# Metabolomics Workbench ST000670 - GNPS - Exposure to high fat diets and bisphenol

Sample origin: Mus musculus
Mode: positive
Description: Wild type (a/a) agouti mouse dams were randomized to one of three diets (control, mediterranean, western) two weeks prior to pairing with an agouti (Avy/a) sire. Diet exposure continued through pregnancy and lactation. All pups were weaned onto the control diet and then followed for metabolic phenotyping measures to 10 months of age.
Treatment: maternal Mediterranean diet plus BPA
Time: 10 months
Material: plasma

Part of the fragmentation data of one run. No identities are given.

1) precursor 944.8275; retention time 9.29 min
high: 921.748
mid: 881.755; 944.821; 916.795
low: 601.521; 599.497; 922.018; 899.761; 895.739; 921.997; 639.497; 881.811; 603.532; 861.607

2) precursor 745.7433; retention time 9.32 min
high: 745.741; 88.113
mid: 369.353; 722.603; 722.510; 370.355; 371.359; 367.334; 722.640; 706.610; 88.077
low: 671.573; 687.618; 184.077

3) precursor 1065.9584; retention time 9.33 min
high: 391.285; 640.630
mid: 675.666; 149.024; 745.629; 745.736
low: 279.160; 360.353; 167.034; 1048.873; 261.148; 658.642; 722.603; 392.291

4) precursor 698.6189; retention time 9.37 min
high: 664.645
mid: 369.350; 537.487; 370.355; 425.361; 439.377
low: 371.357; 383.366; 656.166; 657.169; 411.343; 509.455; 383.316; 663.614

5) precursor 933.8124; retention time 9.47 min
high: 933.820
mid: 788.614; 788.672
low: 491.408; 599.502; 184.073; 59.062; 898.782; 601.520; 771.646; 846.693; 634.536; 219.173; 602.521

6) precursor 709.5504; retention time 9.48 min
high: 709.552
mid: 341.209
low: 370.356; 369.352; 295.226; 664.572; 296.230; 277.214

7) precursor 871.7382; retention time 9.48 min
high: 709.552; 871.732
mid: 709.628; 615.499; 341.208
low: 589.479; 577.518; 784.581; 370.357; 277.216; 369.350; 184.073; 826.764; 295.227

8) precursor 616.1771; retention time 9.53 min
high: 616.172
mid: 149.023; 391.283; 436.339
low: 279.159; 557.162; 167.033; 209.074; 369.348; 436.236; 233.176; 102.129; 59.068; 391.322

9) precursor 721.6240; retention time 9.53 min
high: 721.624
mid: 369.350; 370.355; 59.062; 664.572
low: 295.230; 616.176; 663.570; 277.217; 664.643; 296.234; 496.261; 664.460; 647.675

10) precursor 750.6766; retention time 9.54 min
high: 750.675; 721.622
mid: 88.113; 721.476
low: 369.350; 370.355; 664.575; 616.170; 664.453; 663.566; 295.226; 277.218; 296.231; 664.648

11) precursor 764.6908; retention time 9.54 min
high: 758.567
mid: 184.073; 764.683
low: 750.671; 721.620; 102.127; 750.547; 617.180; 579.532; 465.388; 575.505; 547.473; 758.233; 756.141

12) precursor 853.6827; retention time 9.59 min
high: 808.579; 817.611
mid: 853.679; 760.584; 817.705
low: 184.073; 795.646; 808.722; 749.515; 759.584; 625.513; 808.640; 59.063; 811.377

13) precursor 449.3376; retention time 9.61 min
high: 383.330
mid: 59.062; 449.337
low: 247.242; 383.295; 383.269

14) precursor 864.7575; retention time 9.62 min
high: 806.569
mid: 864.765; 591.495
low: 184.073; 847.684; 577.520; 806.708; 543.439; 599.505; 597.488; 573.487; 565.481; 623.500; 551.504

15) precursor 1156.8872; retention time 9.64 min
high: 1156.888
mid: 895.732; 895.684
low: 578.521; 184.073; 577.517; 895.810; 604.538; 860.782; 878.784; 603.534; 864.706

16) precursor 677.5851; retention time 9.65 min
high: 617.182; 515.410
mid: 329.216; 383.364; 532.423; 616.173; 642.629
low: 295.227; 515.369; 579.527; 143.018; 677.578; 618.186; 579.549

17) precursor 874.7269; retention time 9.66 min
high: 874.723; 601.517; 860.686; 860.737
mid: 780.553; 769.635; 184.073; 787.601
low: 860.622; 603.533; 780.682; 575.503; 745.616; 759.586

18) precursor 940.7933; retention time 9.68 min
high: 921.749; 921.695; 604.537
mid: 940.793; 603.533; 886.793; 921.829; 922.011
low: 923.764; 904.800; 577.517; 601.517; 602.525; 641.514

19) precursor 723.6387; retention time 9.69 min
high: 149.023
mid: 723.630; 391.284
low: 167.033; 279.160; 191.068; 209.082; 59.063; 121.029; 181.051

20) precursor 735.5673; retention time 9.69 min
high: 735.566
mid: 723.627; 391.286; 723.570; 149.023
low: 184.074; 367.222; 617.182; 608.563; 723.497; 368.344; 167.036; 279.158; 723.516

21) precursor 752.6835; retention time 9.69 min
high: 735.569
mid: 752.682; 723.636; 367.226
low: 723.567; 723.691; 723.507; 88.112; 479.408; 184.073; 453.399; 735.453; 507.443; 521.449

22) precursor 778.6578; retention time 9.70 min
high: 758.569
mid: 184.073; 743.621
low: 735.565; 761.629; 491.341; 752.680; 575.505; 505.427; 481.429; 239.059; 617.177

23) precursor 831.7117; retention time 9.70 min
high: 790.691
mid: 493.424; 831.714; 491.410; 758.565; 790.632; 575.505; 601.520
low: 184.073; 517.424; 790.571; 519.440; 778.690; 603.532

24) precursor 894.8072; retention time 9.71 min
high: 845.664; 854.722
mid: 599.500; 840.709; 845.741; 577.516; 877.728; 597.484; 854.574; 575.504
low: 790.683; 840.635; 557.454; 579.529

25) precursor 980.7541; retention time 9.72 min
high: 963.724; 603.532
mid: 920.746; 920.816; 980.755; 885.786; 601.520; 894.750; 605.546; 655.489
low: 920.676; 921.747; 921.691; 903.799

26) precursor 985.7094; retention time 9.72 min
high: 963.724; 985.708
mid: 980.762; 603.535; 920.750; 655.494; 291.233; 920.824; 601.517
low: 885.792; 894.744; 605.553; 921.683; 980.808

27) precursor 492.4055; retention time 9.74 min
high: 102.129; 413.265
mid: 492.403
low: 475.299; 301.141; 60.084; 307.110; 419.240; 413.215; 363.168

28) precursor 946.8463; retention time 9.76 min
high: 897.691
mid: 946.832
low: 911.800; 629.547; 601.518; 810.601; 631.564; 898.211; 890.783; 890.720; 929.816; 619.468

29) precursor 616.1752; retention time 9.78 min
high: 616.174
mid: 445.362; 557.165
low: 515.325; 367.340; 515.419; 102.126; 445.382; 515.542; 417.392; 329.209; 175.130; 515.461; 387.405

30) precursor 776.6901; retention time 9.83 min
high: 747.638; 740.676; 776.690
mid: 467.408; 439.377; 579.532; 551.503; 88.113; 523.466
low: 734.643; 495.437; 734.568; 747.736; 740.720

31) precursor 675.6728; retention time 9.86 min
high: 658.650; 383.330
mid: 616.174; 338.341; 640.626; 675.671
low: 360.353; 383.298; 557.162; 340.358; 321.312; 658.706; 247.241; 184.070

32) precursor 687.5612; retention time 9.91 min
high: 369.352
mid: 687.568; 682.611; 367.337
low: 385.346; 161.134; 319.222; 368.180; 297.244; 287.276; 147.116; 259.244; 247.244; 255.211

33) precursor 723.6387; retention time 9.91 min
high: 723.640; 710.645; 687.572
mid: 369.353; 59.063; 682.611; 367.337
low: 319.226; 385.348; 687.701; 367.375; 287.266; 397.387; 371.356

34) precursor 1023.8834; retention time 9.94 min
high: 1023.880; 959.780
mid: 923.704; 935.780; 184.072
low: 959.701; 923.783; 1005.885; 899.711; 874.697; 695.510; 936.768; 901.716; 573.482

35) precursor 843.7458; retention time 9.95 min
high: 575.502
mid: 576.506; 823.677; 569.455; 545.453; 570.460
low: 573.488; 826.696; 825.690; 571.472; 546.461; 521.452; 547.470; 543.442

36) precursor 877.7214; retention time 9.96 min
high: 573.487; 859.749; 547.471; 877.722
mid: 599.504; 844.733; 827.717; 758.560
low: 859.635; 545.452; 601.521; 184.073; 809.680; 844.784

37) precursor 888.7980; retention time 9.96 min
high: 885.762; 888.793
mid: 877.719; 88.112; 577.516
low: 859.749; 573.486; 885.674; 575.497; 844.737; 603.537; 547.464; 599.505; 629.545

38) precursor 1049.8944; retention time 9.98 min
high: 973.801; 1049.896
mid: 949.723; 184.073; 973.717
low: 964.821; 965.690; 964.770; 769.668; 1031.898

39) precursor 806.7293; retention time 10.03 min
high: 806.723
mid: 184.073; 535.472; 509.456; 533.457; 561.488; 547.472
low: 575.504; 551.504; 507.439; 549.484; 521.457; 563.504; 603.534

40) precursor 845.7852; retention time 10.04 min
high: 548.477; 574.493; 828.717; 547.473
mid: 600.508; 550.492; 572.477; 573.489; 576.507; 549.488; 575.504; 571.473; 599.503; 546.461

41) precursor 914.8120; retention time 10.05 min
high: 914.807
mid: 894.754; 573.489; 603.534; 88.113
low: 547.472; 575.504; 549.487; 623.504; 597.487; 877.731; 621.488; 599.502; 897.755

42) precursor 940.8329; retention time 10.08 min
high: 925.725; 940.824
mid: 925.794; 88.113
low: 577.518; 926.728; 901.730; 621.489; 645.482

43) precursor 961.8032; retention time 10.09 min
high: 940.821; 961.794; 925.723
mid: 925.799; 577.518
low: 59.062; 941.691; 901.723; 629.545; 926.732; 599.504; 941.805; 923.767; 625.517

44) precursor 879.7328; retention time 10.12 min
high: 879.743; 832.735
mid: 575.503; 549.486; 547.471; 820.740
low: 561.487; 832.585; 535.475; 521.456; 559.470; 573.487; 577.520; 599.503

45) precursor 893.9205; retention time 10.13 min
high: 879.739
mid: 832.742; 549.488
low: 575.502; 573.492; 547.471; 820.736; 599.500; 877.731; 806.570; 832.576; 597.486; 535.474; 88.113

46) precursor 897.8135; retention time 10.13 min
high: 600.505; 880.744; 599.502
mid: 602.521; 598.491; 576.506; 601.519; 597.487
low: 626.522; 575.503; 862.735; 574.490; 894.893; 625.518

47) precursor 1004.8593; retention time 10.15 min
high: 975.740; 975.812
mid: 1004.858
low: 102.129; 937.794; 958.784; 976.741; 940.856; 671.499; 647.498; 653.540; 652.540; 654.542

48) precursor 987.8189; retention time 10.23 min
high: 951.740
mid: 951.813; 987.814
low: 916.850; 647.501; 934.857; 934.785; 927.699; 952.739; 59.063; 625.519

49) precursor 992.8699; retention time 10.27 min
high: 992.864
mid: 963.810; 88.113
low: 916.846; 934.788; 927.745; 934.863; 878.725; 612.607; 601.522; 964.820

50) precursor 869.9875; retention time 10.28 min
high: 782.583; 811.620
mid: 184.073; 783.572; 573.478; 571.462
low: 577.519

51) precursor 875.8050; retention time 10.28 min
high: 577.511; 578.515; 576.505; 858.752; 602.515; 601.510
mid: 575.497; 600.506; 604.527; 603.525; 579.525; 574.489; 580.528
low: 872.979

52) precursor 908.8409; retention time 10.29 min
high: 877.724
mid: 893.699; 604.599; 890.832; 908.837
low: 264.270; 586.593; 893.850; 858.709; 563.505; 597.489; 578.511; 893.810; 874.924

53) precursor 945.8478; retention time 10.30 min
high: 942.846
mid: 945.857; 926.809
low: 927.736; 88.113; 102.129; 943.730; 625.517; 599.499; 943.703; 578.522; 627.526; 909.789; 602.528

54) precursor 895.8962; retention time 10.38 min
high: 860.768; 863.779
mid: 563.501; 575.500; 561.490; 587.503; 601.520; 577.521
low: 589.510; 549.485; 842.835; 603.528; 808.583; 860.834

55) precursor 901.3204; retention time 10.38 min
high: 579.527; 578.523
mid: 580.529; 577.517; 627.526; 884.771; 601.511; 883.766; 626.523; 602.517; 600.507; 628.530; 901.317
low: 895.714

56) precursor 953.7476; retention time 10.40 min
high: 948.800
mid: 627.534; 603.531; 625.519; 601.518; 936.797; 649.517; 931.777
low: 953.738; 339.288; 653.539; 654.545; 602.522; 655.556

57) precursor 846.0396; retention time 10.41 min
high: 549.488; 822.753
mid: 577.519; 551.503; 523.470
low: 575.497; 805.713; 547.479

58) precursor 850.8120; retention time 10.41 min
high: 577.510; 576.507
mid: 551.497; 579.525; 550.491; 578.522; 552.507; 553.509; 575.503; 549.488
low: 605.541; 833.747; 604.537; 822.752

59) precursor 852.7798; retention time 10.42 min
high: 577.511; 576.507; 852.781
mid: 579.524; 551.496; 578.520; 850.775; 550.490; 552.505; 553.509; 575.504; 549.487
low: 605.545; 580.530

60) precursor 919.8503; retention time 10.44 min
high: 614.897
mid: 615.900; 613.893; 919.853; 577.519
low: 625.519; 898.784; 88.114; 599.503; 612.886; 881.761; 616.900; 339.290; 313.274
